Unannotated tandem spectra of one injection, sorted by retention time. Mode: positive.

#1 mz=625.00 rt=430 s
* 511.159 | 100
* 265.108 | 82
* 279.094 | 53
* 373.199 | 52
* 207.066 | 51
* 201.047 | 50
* 84.960 | 47
* 149.024 | 46
* 610.320 | 46
* 543.146 | 39

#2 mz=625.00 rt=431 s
* 511.158 | 100
* 265.108 | 87
* 373.199 | 73
* 207.065 | 70
* 201.047 | 70
* 279.095 | 69
* 84.960 | 62
* 543.146 | 58
* 610.321 | 56
* 353.157 | 55

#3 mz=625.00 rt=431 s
* 265.108 | 100
* 353.158 | 96
* 511.159 | 89
* 201.047 | 87
* 84.960 | 83
* 279.094 | 80
* 207.066 | 76
* 373.199 | 67
* 543.146 | 67
* 149.024 | 64

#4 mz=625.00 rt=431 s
* 214.253 | 100
* 353.157 | 91
* 331.152 | 90
* 207.067 | 74
* 265.108 | 73
* 84.960 | 70
* 543.147 | 65
* 279.093 | 64
* 201.047 | 63
* 149.024 | 59

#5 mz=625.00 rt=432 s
* 214.253 | 100
* 331.152 | 53
* 353.158 | 30
* 279.094 | 29
* 201.047 | 28
* 84.960 | 27
* 265.109 | 24
* 207.066 | 24
* 149.024 | 22
* 573.289 | 20

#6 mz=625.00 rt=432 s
* 214.253 | 100
* 331.152 | 33
* 279.094 | 16
* 215.257 | 15
* 201.047 | 15
* 84.960 | 13
* 207.066 | 13
* 353.157 | 13
* 149.024 | 12
* 557.300 | 11

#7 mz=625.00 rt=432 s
* 214.253 | 100
* 331.152 | 24
* 423.362 | 17
* 215.257 | 15
* 279.094 | 10
* 201.047 | 10
* 149.024 | 9
* 476.234 | 9
* 207.066 | 9
* 84.960 | 8

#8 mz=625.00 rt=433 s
* 214.254 | 100
* 423.364 | 22
* 84.960 | 19
* 331.153 | 17
* 215.257 | 15
* 476.236 | 12
* 441.374 | 10
* 279.095 | 10
* 95.086 | 9
* 91.055 | 8

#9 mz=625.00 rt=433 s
* 214.253 | 100
* 423.362 | 42
* 441.373 | 25
* 513.266 | 20
* 476.233 | 19
* 215.257 | 16
* 331.152 | 15
* 599.393 | 14
* 511.156 | 12
* 201.046 | 12

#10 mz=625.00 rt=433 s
* 214.253 | 100
* 423.363 | 66
* 441.373 | 49
* 513.267 | 36
* 599.394 | 26
* 476.236 | 23
* 424.366 | 19
* 511.157 | 17
* 201.047 | 17
* 279.094 | 17

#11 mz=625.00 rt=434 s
* 441.373 | 100
* 423.362 | 98
* 214.253 | 58
* 599.394 | 49
* 513.267 | 33
* 442.376 | 30
* 424.365 | 29
* 491.239 | 23
* 301.188 | 21
* 299.184 | 19

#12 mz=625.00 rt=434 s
* 441.373 | 100
* 423.362 | 82
* 599.394 | 47
* 442.376 | 31
* 424.366 | 25
* 491.239 | 22
* 617.405 | 20
* 600.397 | 18
* 299.183 | 16
* 214.254 | 13

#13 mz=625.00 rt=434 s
* 441.372 | 100
* 423.362 | 80
* 599.394 | 48
* 442.376 | 31
* 424.365 | 24
* 617.405 | 22
* 600.397 | 18
* 491.239 | 17
* 299.183 | 13
* 405.351 | 11

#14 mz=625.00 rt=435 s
* 441.372 | 100
* 423.362 | 79
* 599.394 | 48
* 442.376 | 32
* 424.366 | 25
* 617.404 | 22
* 600.398 | 18
* 491.239 | 15
* 299.184 | 12
* 405.352 | 11

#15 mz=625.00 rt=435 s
* 441.372 | 100
* 423.362 | 78
* 599.394 | 49
* 442.376 | 31
* 424.365 | 24
* 617.404 | 23
* 600.397 | 19
* 491.239 | 14
* 299.183 | 12
* 405.351 | 10

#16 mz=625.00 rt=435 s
* 441.372 | 100
* 423.362 | 78
* 599.394 | 49
* 442.376 | 31
* 424.366 | 25
* 617.405 | 22
* 600.398 | 18
* 491.238 | 15
* 299.183 | 12
* 405.351 | 11

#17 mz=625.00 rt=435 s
* 441.373 | 100
* 423.362 | 78
* 599.394 | 48
* 442.376 | 31
* 424.366 | 23
* 617.405 | 21
* 491.239 | 18
* 600.397 | 17
* 405.352 | 11
* 299.184 | 11

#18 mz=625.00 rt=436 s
* 441.373 | 100
* 423.362 | 81
* 599.394 | 49
* 442.376 | 31
* 424.365 | 24
* 491.239 | 24
* 617.404 | 22
* 600.397 | 17
* 405.351 | 11
* 581.382 | 10

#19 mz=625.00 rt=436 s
* 441.372 | 100
* 423.362 | 79
* 599.394 | 47
* 491.239 | 30
* 442.376 | 29
* 228.269 | 29
* 424.365 | 24
* 617.404 | 20
* 431.261 | 19
* 600.397 | 17

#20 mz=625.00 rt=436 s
* 441.372 | 100
* 423.362 | 83
* 228.269 | 78
* 431.262 | 60
* 599.394 | 48
* 491.239 | 40
* 505.334 | 31
* 511.157 | 30
* 442.377 | 30
* 569.258 | 28

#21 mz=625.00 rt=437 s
* 228.269 | 100
* 431.261 | 98
* 441.372 | 60
* 242.285 | 57
* 423.363 | 55
* 511.158 | 52
* 495.127 | 48
* 505.334 | 48
* 219.187 | 31
* 201.046 | 30

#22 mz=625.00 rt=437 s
* 431.261 | 100
* 495.126 | 88
* 242.285 | 63
* 228.269 | 57
* 511.158 | 47
* 505.335 | 43
* 543.146 | 37
* 219.187 | 36
* 201.047 | 23
* 279.093 | 22

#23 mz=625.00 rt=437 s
* 495.126 | 100
* 431.261 | 80
* 242.284 | 40
* 505.334 | 36
* 511.158 | 32
* 543.146 | 32
* 219.187 | 27
* 228.269 | 26
* 180.138 | 24
* 496.130 | 22

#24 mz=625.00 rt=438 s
* 495.126 | 100
* 431.261 | 67
* 505.334 | 34
* 543.145 | 31
* 180.139 | 29
* 242.285 | 23
* 496.130 | 23
* 511.157 | 22
* 219.188 | 17
* 152.144 | 15

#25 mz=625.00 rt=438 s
* 495.126 | 100
* 431.261 | 67
* 505.335 | 37
* 180.138 | 33
* 543.146 | 29
* 496.129 | 23
* 511.157 | 19
* 152.143 | 19
* 432.265 | 14
* 320.219 | 13

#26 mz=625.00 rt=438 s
* 495.126 | 100
* 431.261 | 83
* 505.334 | 50
* 180.138 | 34
* 543.146 | 32
* 496.130 | 22
* 152.143 | 19
* 483.256 | 18
* 511.156 | 18
* 432.265 | 17

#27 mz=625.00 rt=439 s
* 431.262 | 100
* 495.127 | 82
* 505.334 | 64
* 543.146 | 32
* 180.139 | 25
* 483.257 | 20
* 432.265 | 20
* 496.130 | 16
* 569.211 | 16
* 401.317 | 15

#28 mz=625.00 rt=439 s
* 431.261 | 100
* 505.335 | 73
* 495.126 | 47
* 543.146 | 29
* 401.317 | 25
* 432.265 | 20
* 569.212 | 17
* 506.339 | 17
* 483.257 | 16
* 180.138 | 15

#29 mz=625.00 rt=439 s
* 431.261 | 100
* 505.335 | 80
* 401.316 | 27
* 543.145 | 25
* 495.127 | 22
* 569.213 | 21
* 432.264 | 20
* 506.338 | 19
* 357.204 | 11
* 262.178 | 11

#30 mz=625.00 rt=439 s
* 431.262 | 100
* 505.335 | 88
* 543.146 | 25
* 569.213 | 25
* 401.316 | 25
* 506.338 | 21
* 432.265 | 21
* 262.178 | 15
* 357.204 | 12
* 597.289 | 11

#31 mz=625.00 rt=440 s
* 505.335 | 100
* 431.262 | 96
* 569.213 | 30
* 506.339 | 25
* 543.146 | 23
* 597.289 | 20
* 432.265 | 20
* 401.317 | 16
* 262.178 | 15
* 357.203 | 12

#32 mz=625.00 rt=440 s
* 505.335 | 100
* 431.262 | 77
* 569.211 | 28
* 597.289 | 27
* 506.338 | 23
* 543.146 | 19
* 432.264 | 16
* 272.258 | 12
* 262.177 | 11
* 357.204 | 9

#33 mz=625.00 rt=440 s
* 505.334 | 100
* 431.261 | 66
* 597.289 | 34
* 569.211 | 31
* 506.338 | 24
* 543.145 | 19
* 272.258 | 15
* 432.265 | 13
* 522.304 | 10
* 598.291 | 9

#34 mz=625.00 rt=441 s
* 505.334 | 100
* 431.261 | 51
* 597.288 | 33
* 569.209 | 27
* 506.338 | 25
* 543.145 | 19
* 272.258 | 14
* 432.264 | 11
* 511.158 | 10
* 598.291 | 10

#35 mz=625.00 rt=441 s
* 505.334 | 100
* 431.261 | 42
* 597.288 | 34
* 506.337 | 24
* 569.208 | 23
* 511.157 | 23
* 543.145 | 20
* 272.258 | 11
* 357.203 | 9
* 207.066 | 9

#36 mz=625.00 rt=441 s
* 505.334 | 100
* 511.157 | 54
* 431.261 | 33
* 597.288 | 32
* 506.338 | 25
* 543.145 | 19
* 569.207 | 17
* 265.107 | 14
* 512.161 | 14
* 207.066 | 13

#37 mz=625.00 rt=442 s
* 511.157 | 100
* 505.334 | 89
* 597.288 | 28
* 512.161 | 27
* 431.262 | 24
* 265.107 | 21
* 506.338 | 21
* 207.066 | 19
* 149.024 | 17
* 357.203 | 16

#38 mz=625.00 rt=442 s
* 511.157 | 100
* 505.335 | 55
* 512.161 | 26
* 265.108 | 19
* 207.066 | 16
* 355.081 | 15
* 149.024 | 15
* 597.289 | 15
* 471.165 | 14
* 506.339 | 13

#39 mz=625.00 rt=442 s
* 511.157 | 100
* 505.334 | 44
* 512.161 | 25
* 265.108 | 18
* 207.066 | 15
* 355.081 | 15
* 471.165 | 15
* 149.024 | 14
* 189.055 | 11
* 297.040 | 11

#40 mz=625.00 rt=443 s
* 511.157 | 100
* 505.334 | 41
* 512.161 | 26
* 265.107 | 17
* 207.065 | 15
* 355.081 | 15
* 471.165 | 14
* 149.023 | 13
* 189.055 | 11
* 297.039 | 10

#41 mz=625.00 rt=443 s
* 511.157 | 100
* 505.334 | 49
* 512.161 | 25
* 265.107 | 17
* 207.065 | 15
* 355.081 | 14
* 471.165 | 13
* 149.023 | 13
* 506.337 | 11
* 189.055 | 10

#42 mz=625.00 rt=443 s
* 511.157 | 100
* 505.334 | 65
* 512.161 | 24
* 265.107 | 17
* 506.338 | 16
* 207.066 | 15
* 149.024 | 13
* 355.081 | 12
* 471.165 | 12
* 189.055 | 10

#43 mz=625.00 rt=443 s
* 511.158 | 100
* 505.335 | 98
* 512.161 | 25
* 506.338 | 24
* 265.108 | 17
* 207.066 | 16
* 543.146 | 14
* 149.024 | 13
* 355.081 | 12
* 471.166 | 11

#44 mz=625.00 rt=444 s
* 505.334 | 100
* 511.157 | 78
* 506.338 | 25
* 512.161 | 20
* 265.107 | 15
* 543.145 | 15
* 207.065 | 15
* 149.024 | 13
* 355.081 | 9
* 471.166 | 7

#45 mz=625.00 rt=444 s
* 511.158 | 100
* 505.335 | 94
* 512.161 | 24
* 506.338 | 23
* 265.107 | 16
* 207.066 | 16
* 149.024 | 14
* 543.146 | 13
* 355.081 | 11
* 609.289 | 9

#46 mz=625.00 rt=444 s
* 511.157 | 100
* 505.335 | 56
* 512.161 | 26
* 265.107 | 15
* 207.066 | 14
* 149.023 | 13
* 506.338 | 13
* 355.081 | 12
* 471.165 | 10
* 189.055 | 9

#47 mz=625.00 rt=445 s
* 511.157 | 100
* 505.335 | 34
* 512.161 | 26
* 265.107 | 14
* 207.065 | 13
* 355.081 | 12
* 149.023 | 12
* 471.165 | 10
* 189.055 | 9
* 297.039 | 9

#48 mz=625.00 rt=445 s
* 511.158 | 100
* 512.161 | 25
* 505.335 | 23
* 265.107 | 14
* 207.066 | 13
* 355.081 | 13
* 149.024 | 12
* 471.166 | 11
* 189.055 | 9
* 297.040 | 9

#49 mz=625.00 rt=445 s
* 511.157 | 100
* 512.161 | 26
* 505.335 | 19
* 265.107 | 14
* 355.081 | 13
* 207.066 | 13
* 149.023 | 12
* 471.165 | 11
* 189.055 | 10
* 297.039 | 9

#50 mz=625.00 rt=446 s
* 511.157 | 100
* 512.161 | 25
* 505.334 | 16
* 265.107 | 13
* 355.081 | 13
* 207.065 | 13
* 149.023 | 12
* 471.164 | 11
* 189.055 | 9
* 297.039 | 8

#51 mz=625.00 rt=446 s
* 511.157 | 100
* 512.161 | 25
* 505.334 | 17
* 207.065 | 13
* 265.108 | 13
* 149.023 | 13
* 355.081 | 12
* 471.165 | 10
* 189.055 | 8
* 297.039 | 8

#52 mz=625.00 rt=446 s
* 511.157 | 100
* 512.160 | 25
* 505.334 | 20
* 265.108 | 13
* 207.065 | 13
* 149.024 | 12
* 355.081 | 11
* 429.188 | 9
* 471.165 | 9
* 189.055 | 8

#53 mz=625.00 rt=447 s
* 511.157 | 100
* 505.335 | 26
* 512.161 | 25
* 429.189 | 18
* 207.065 | 15
* 149.023 | 15
* 265.108 | 14
* 543.144 | 11
* 355.081 | 11
* 549.359 | 8

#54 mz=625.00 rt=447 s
* 511.158 | 100
* 505.334 | 29
* 429.189 | 26
* 512.162 | 24
* 207.066 | 20
* 149.024 | 18
* 543.146 | 16
* 265.108 | 13
* 549.360 | 12
* 355.081 | 10

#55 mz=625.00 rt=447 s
* 511.157 | 100
* 505.334 | 28
* 512.161 | 25
* 429.188 | 24
* 543.145 | 21
* 207.066 | 21
* 149.023 | 19
* 265.108 | 15
* 549.360 | 14
* 355.082 | 12

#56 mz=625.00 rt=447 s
* 511.157 | 100
* 512.160 | 24
* 505.334 | 21
* 543.145 | 21
* 149.024 | 19
* 207.065 | 18
* 429.189 | 15
* 265.107 | 14
* 549.359 | 12
* 355.081 | 11

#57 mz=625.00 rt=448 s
* 511.157 | 100
* 512.161 | 24
* 543.145 | 20
* 207.066 | 18
* 149.024 | 18
* 505.334 | 17
* 265.108 | 14
* 355.081 | 13
* 549.360 | 11
* 443.233 | 10

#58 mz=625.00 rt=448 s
* 511.157 | 100
* 512.160 | 24
* 443.233 | 19
* 543.145 | 19
* 207.065 | 17
* 149.024 | 17
* 265.108 | 15
* 505.334 | 14
* 355.081 | 13
* 347.267 | 12

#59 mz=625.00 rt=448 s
* 511.157 | 100
* 443.233 | 29
* 512.161 | 25
* 543.146 | 23
* 347.267 | 20
* 149.023 | 18
* 208.170 | 18
* 207.066 | 17
* 265.108 | 16
* 355.082 | 14

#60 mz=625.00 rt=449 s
* 511.157 | 100
* 443.233 | 36
* 347.267 | 32
* 208.169 | 26
* 543.145 | 26
* 512.161 | 25
* 149.024 | 19
* 265.108 | 17
* 207.065 | 17
* 277.178 | 16

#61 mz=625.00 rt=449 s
* 511.157 | 100
* 347.267 | 42
* 443.233 | 40
* 208.170 | 35
* 543.145 | 34
* 512.161 | 22
* 277.178 | 22
* 505.335 | 20
* 207.065 | 19
* 149.023 | 19

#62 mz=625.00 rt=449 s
* 511.157 | 100
* 347.267 | 58
* 543.145 | 55
* 208.170 | 45
* 443.233 | 40
* 277.178 | 31
* 505.335 | 28
* 201.047 | 28
* 593.387 | 26
* 149.024 | 25

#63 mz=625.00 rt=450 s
* 543.145 | 100
* 511.157 | 90
* 347.266 | 58
* 201.046 | 47
* 208.170 | 46
* 84.960 | 46
* 279.093 | 45
* 593.387 | 45
* 277.178 | 43
* 505.334 | 41

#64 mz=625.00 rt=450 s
* 543.146 | 100
* 279.094 | 47
* 593.387 | 46
* 201.047 | 45
* 84.960 | 39
* 505.333 | 36
* 511.158 | 35
* 537.129 | 34
* 397.186 | 34
* 98.985 | 32

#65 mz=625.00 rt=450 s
* 543.144 | 100
* 593.386 | 44
* 84.960 | 43
* 279.094 | 42
* 201.047 | 41
* 98.985 | 39
* 505.335 | 36
* 565.127 | 33
* 207.067 | 33
* 537.129 | 32

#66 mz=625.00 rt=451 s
* 543.145 | 100
* 201.047 | 45
* 84.960 | 42
* 593.386 | 41
* 98.984 | 41
* 279.094 | 40
* 537.128 | 35
* 565.129 | 35
* 505.334 | 33
* 207.066 | 27

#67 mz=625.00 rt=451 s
* 543.146 | 100
* 279.094 | 46
* 201.047 | 45
* 84.960 | 40
* 593.387 | 40
* 98.985 | 39
* 565.128 | 33
* 429.189 | 32
* 505.335 | 31
* 537.129 | 30

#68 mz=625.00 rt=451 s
* 543.146 | 100
* 429.189 | 55
* 201.047 | 45
* 593.385 | 42
* 279.093 | 39
* 84.960 | 38
* 565.128 | 30
* 505.334 | 29
* 537.130 | 28
* 98.984 | 28

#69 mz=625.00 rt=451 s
* 429.189 | 100
* 543.147 | 90
* 279.095 | 50
* 201.047 | 44
* 84.960 | 44
* 357.169 | 43
* 583.310 | 42
* 593.387 | 38
* 505.336 | 32
* 565.129 | 32

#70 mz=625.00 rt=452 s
* 429.188 | 100
* 583.309 | 75
* 543.146 | 61
* 357.169 | 41
* 279.094 | 35
* 593.384 | 34
* 84.960 | 33
* 201.047 | 30
* 505.334 | 28
* 565.127 | 24

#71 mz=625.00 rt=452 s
* 583.309 | 100
* 429.189 | 86
* 543.145 | 54
* 357.169 | 31
* 279.094 | 29
* 84.960 | 28
* 584.313 | 27
* 201.047 | 27
* 593.386 | 23
* 430.194 | 19

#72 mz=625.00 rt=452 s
* 583.309 | 100
* 429.189 | 50
* 543.145 | 42
* 584.312 | 26
* 279.094 | 23
* 84.960 | 21
* 201.047 | 20
* 397.185 | 17
* 357.170 | 17
* 593.383 | 16

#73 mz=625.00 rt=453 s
* 583.309 | 100
* 543.146 | 49
* 429.189 | 36
* 584.312 | 27
* 201.047 | 25
* 279.094 | 23
* 84.960 | 22
* 565.127 | 18
* 593.386 | 16
* 537.130 | 16

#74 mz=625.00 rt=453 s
* 583.308 | 100
* 543.145 | 65
* 279.094 | 29
* 201.047 | 28
* 584.312 | 27
* 84.960 | 25
* 497.271 | 23
* 565.128 | 22
* 429.189 | 21
* 537.129 | 20

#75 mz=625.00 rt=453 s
* 583.308 | 100
* 543.145 | 84
* 339.122 | 78
* 333.104 | 53
* 201.047 | 39
* 279.093 | 36
* 84.960 | 33
* 591.298 | 29
* 565.128 | 29
* 435.028 | 28

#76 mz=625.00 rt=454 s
* 339.121 | 100
* 333.105 | 67
* 583.309 | 46
* 543.146 | 44
* 279.095 | 25
* 201.047 | 23
* 591.302 | 20
* 435.029 | 19
* 84.960 | 18
* 565.129 | 16

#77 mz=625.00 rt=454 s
* 339.121 | 100
* 333.104 | 67
* 543.146 | 24
* 583.307 | 18
* 201.047 | 17
* 279.094 | 15
* 591.299 | 13
* 317.133 | 12
* 84.960 | 11
* 435.027 | 11

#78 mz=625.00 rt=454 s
* 339.122 | 100
* 333.104 | 67
* 543.146 | 18
* 201.047 | 16
* 279.094 | 15
* 340.125 | 13
* 591.301 | 10
* 84.960 | 10
* 583.308 | 10
* 334.108 | 9

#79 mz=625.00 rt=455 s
* 339.121 | 100
* 333.105 | 69
* 543.147 | 14
* 279.094 | 14
* 201.048 | 14
* 340.125 | 13
* 399.200 | 11
* 597.359 | 10
* 84.960 | 8
* 334.108 | 8

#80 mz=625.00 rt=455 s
* 339.121 | 100
* 333.104 | 68
* 201.047 | 15
* 279.094 | 14
* 543.146 | 13
* 399.200 | 12
* 340.124 | 12
* 597.359 | 12
* 84.960 | 10
* 207.066 | 8

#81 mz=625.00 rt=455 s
* 339.121 | 100
* 333.105 | 67
* 279.094 | 17
* 201.047 | 17
* 543.147 | 16
* 597.359 | 12
* 340.125 | 12
* 399.200 | 12
* 84.960 | 11
* 295.131 | 9

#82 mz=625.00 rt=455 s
* 339.121 | 100
* 333.105 | 68
* 201.047 | 22
* 279.094 | 21
* 84.960 | 18
* 543.147 | 18
* 597.359 | 15
* 367.209 | 14
* 409.183 | 13
* 236.144 | 13

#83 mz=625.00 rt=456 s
* 339.121 | 100
* 333.105 | 71
* 201.047 | 35
* 279.093 | 33
* 84.960 | 28
* 409.183 | 27
* 543.146 | 26
* 367.208 | 21
* 295.131 | 21
* 236.144 | 20

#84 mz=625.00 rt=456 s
* 339.121 | 100
* 333.105 | 70
* 409.185 | 60
* 201.047 | 51
* 84.960 | 49
* 279.093 | 46
* 543.147 | 45
* 595.312 | 39
* 437.193 | 38
* 353.183 | 34

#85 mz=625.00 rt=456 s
* 409.183 | 100
* 201.047 | 74
* 595.311 | 72
* 339.121 | 71
* 279.093 | 69
* 543.145 | 64
* 84.960 | 60
* 437.195 | 58
* 333.104 | 49
* 145.101 | 47

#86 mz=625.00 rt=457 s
* 409.184 | 100
* 595.310 | 75
* 201.047 | 59
* 543.146 | 58
* 145.101 | 57
* 279.094 | 56
* 84.960 | 54
* 437.194 | 48
* 339.122 | 41
* 397.189 | 40

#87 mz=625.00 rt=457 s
* 409.183 | 100
* 145.101 | 93
* 595.311 | 80
* 397.187 | 75
* 543.146 | 64
* 84.960 | 64
* 279.094 | 61
* 201.048 | 60
* 351.207 | 56
* 299.202 | 54

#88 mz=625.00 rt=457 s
* 397.186 | 100
* 351.205 | 84
* 145.101 | 74
* 409.183 | 69
* 439.358 | 63
* 279.094 | 58
* 201.047 | 55
* 543.147 | 52
* 595.311 | 50
* 84.960 | 48

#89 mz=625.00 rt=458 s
* 439.357 | 100
* 351.205 | 77
* 611.304 | 75
* 397.186 | 64
* 597.375 | 38
* 145.101 | 35
* 421.346 | 35
* 440.360 | 31
* 279.095 | 31
* 409.183 | 30

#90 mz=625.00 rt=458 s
* 611.304 | 100
* 439.357 | 85
* 351.205 | 44
* 597.376 | 32
* 612.307 | 31
* 421.346 | 30
* 397.186 | 29
* 440.361 | 25
* 490.233 | 21
* 279.095 | 13

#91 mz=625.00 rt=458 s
* 611.304 | 100
* 439.357 | 60
* 612.308 | 32
* 351.205 | 23
* 421.347 | 21
* 597.377 | 21
* 440.361 | 18
* 397.185 | 13
* 490.233 | 13
* 615.390 | 8

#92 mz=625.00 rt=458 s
* 611.304 | 100
* 439.357 | 43
* 612.308 | 30
* 421.347 | 15
* 597.377 | 15
* 351.205 | 14
* 440.361 | 13
* 490.233 | 9
* 397.186 | 8
* 613.310 | 7

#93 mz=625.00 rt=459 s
* 611.304 | 100
* 439.357 | 32
* 612.307 | 31
* 421.347 | 12
* 597.377 | 11
* 440.361 | 10
* 351.205 | 10
* 490.232 | 7
* 613.311 | 7
* 397.186 | 6

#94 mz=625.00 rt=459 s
* 611.304 | 100
* 612.308 | 31
* 439.357 | 26
* 597.376 | 10
* 421.346 | 9
* 613.310 | 8
* 351.204 | 8
* 440.361 | 8
* 490.232 | 7
* 397.184 | 7

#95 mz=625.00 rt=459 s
* 611.304 | 100
* 612.307 | 31
* 439.357 | 21
* 397.185 | 11
* 613.309 | 8
* 597.378 | 7
* 421.346 | 7
* 401.215 | 6
* 490.232 | 6
* 84.960 | 6

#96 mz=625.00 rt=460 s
* 611.304 | 100
* 612.308 | 32
* 536.319 | 22
* 397.185 | 19
* 439.357 | 17
* 279.095 | 11
* 453.190 | 10
* 84.960 | 10
* 201.047 | 9
* 207.066 | 9

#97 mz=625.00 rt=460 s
* 611.303 | 100
* 536.319 | 65
* 397.184 | 40
* 612.309 | 30
* 279.094 | 21
* 201.047 | 20
* 453.190 | 20
* 84.960 | 20
* 152.107 | 19
* 537.323 | 18

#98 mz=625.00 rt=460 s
* 536.320 | 100
* 611.305 | 61
* 397.184 | 58
* 537.322 | 27
* 279.094 | 25
* 207.065 | 24
* 152.107 | 24
* 201.047 | 23
* 229.049 | 23
* 453.188 | 22

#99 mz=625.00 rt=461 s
* 536.319 | 100
* 397.183 | 68
* 279.094 | 31
* 537.323 | 29
* 611.303 | 28
* 201.048 | 27
* 229.049 | 27
* 207.066 | 27
* 84.960 | 27
* 152.107 | 26

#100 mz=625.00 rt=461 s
* 397.184 | 100
* 536.319 | 92
* 279.094 | 40
* 84.960 | 39
* 201.046 | 37
* 229.048 | 35
* 207.066 | 33
* 152.108 | 30
* 399.198 | 29
* 537.322 | 25

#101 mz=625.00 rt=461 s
* 397.184 | 100
* 329.136 | 55
* 399.199 | 53
* 536.319 | 51
* 84.960 | 35
* 279.094 | 34
* 201.047 | 33
* 409.184 | 32
* 229.049 | 31
* 207.066 | 30

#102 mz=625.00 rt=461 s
* 329.137 | 100
* 397.185 | 59
* 84.960 | 56
* 399.200 | 50
* 105.034 | 33
* 279.094 | 22
* 77.039 | 22
* 201.047 | 21
* 409.185 | 20
* 91.055 | 19

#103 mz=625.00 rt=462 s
* 329.137 | 100
* 399.200 | 34
* 397.184 | 21
* 105.034 | 21
* 330.140 | 16
* 409.184 | 12
* 358.235 | 12
* 279.094 | 11
* 201.047 | 9
* 84.960 | 9

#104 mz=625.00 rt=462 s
* 329.136 | 100
* 399.199 | 22
* 105.034 | 19
* 330.140 | 17
* 372.243 | 8
* 397.184 | 8
* 358.236 | 7
* 409.185 | 6
* 77.039 | 5
* 437.229 | 5

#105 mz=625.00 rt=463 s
* 329.136 | 100
* 105.034 | 24
* 330.139 | 21
* 399.199 | 13
* 372.243 | 7
* 77.039 | 6
* 141.070 | 6
* 169.101 | 5
* 623.307 | 5
* 154.077 | 5

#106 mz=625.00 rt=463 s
* 329.137 | 100
* 105.034 | 26
* 330.139 | 21
* 399.199 | 10
* 77.039 | 7
* 623.305 | 6
* 141.070 | 6
* 169.101 | 6
* 154.077 | 6
* 372.243 | 5

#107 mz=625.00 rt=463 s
* 329.137 | 100
* 105.034 | 27
* 330.139 | 22
* 399.199 | 11
* 623.304 | 7
* 141.070 | 7
* 77.039 | 7
* 154.077 | 6
* 169.101 | 6
* 128.062 | 5

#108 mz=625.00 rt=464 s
* 329.136 | 100
* 105.034 | 28
* 330.139 | 22
* 399.199 | 12
* 623.306 | 8
* 141.070 | 7
* 77.039 | 7
* 169.101 | 6
* 154.078 | 6
* 128.062 | 6

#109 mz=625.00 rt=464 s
* 329.136 | 100
* 105.034 | 28
* 330.139 | 21
* 399.199 | 20
* 141.070 | 8
* 623.306 | 7
* 77.039 | 7
* 169.101 | 6
* 154.077 | 6
* 128.062 | 6

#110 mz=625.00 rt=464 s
* 329.136 | 100
* 399.199 | 36
* 105.034 | 25
* 330.140 | 19
* 623.306 | 8
* 141.070 | 7
* 77.039 | 7
* 400.202 | 6
* 154.077 | 6
* 128.062 | 6

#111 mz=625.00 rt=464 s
* 329.136 | 100
* 399.199 | 64
* 105.034 | 24
* 330.139 | 18
* 400.202 | 11
* 141.070 | 8
* 623.305 | 7
* 154.077 | 7
* 169.101 | 6
* 77.039 | 6

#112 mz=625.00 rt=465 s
* 399.199 | 100
* 329.136 | 86
* 105.034 | 20
* 400.202 | 18
* 330.139 | 15
* 536.319 | 8
* 141.070 | 7
* 169.101 | 6
* 128.062 | 5
* 154.078 | 5

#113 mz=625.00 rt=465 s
* 399.198 | 100
* 329.136 | 50
* 400.202 | 18
* 536.319 | 16
* 105.034 | 13
* 330.139 | 8
* 152.107 | 6
* 343.137 | 5
* 537.320 | 5
* 569.199 | 4

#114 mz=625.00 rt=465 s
* 399.198 | 100
* 329.136 | 29
* 536.319 | 26
* 400.202 | 18
* 152.107 | 9
* 105.033 | 7
* 537.321 | 6
* 252.195 | 6
* 569.199 | 6
* 496.326 | 6

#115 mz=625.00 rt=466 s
* 399.198 | 100
* 536.318 | 37
* 329.136 | 19
* 400.202 | 18
* 152.107 | 12
* 537.321 | 11
* 569.199 | 9
* 252.195 | 8
* 496.326 | 8
* 327.142 | 7

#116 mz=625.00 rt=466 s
* 399.198 | 100
* 536.318 | 43
* 400.203 | 19
* 327.142 | 14
* 152.107 | 12
* 569.198 | 12
* 329.136 | 12
* 537.320 | 12
* 252.196 | 9
* 496.326 | 9

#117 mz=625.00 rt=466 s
* 399.198 | 100
* 536.318 | 38
* 327.142 | 24
* 400.203 | 19
* 569.199 | 16
* 302.304 | 14
* 537.322 | 12
* 313.141 | 11
* 583.236 | 11
* 152.107 | 11

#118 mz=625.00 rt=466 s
* 399.198 | 100
* 327.141 | 37
* 302.305 | 33
* 536.319 | 29
* 569.199 | 19
* 219.174 | 17
* 313.141 | 17
* 400.203 | 17
* 583.236 | 17
* 397.184 | 15

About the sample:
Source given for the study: cover crops
Sample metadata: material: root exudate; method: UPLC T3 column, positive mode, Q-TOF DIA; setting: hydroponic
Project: CoverCrop RootExudates LCMS/MS DIA
Keywords: cover crops, root exudates
Accession: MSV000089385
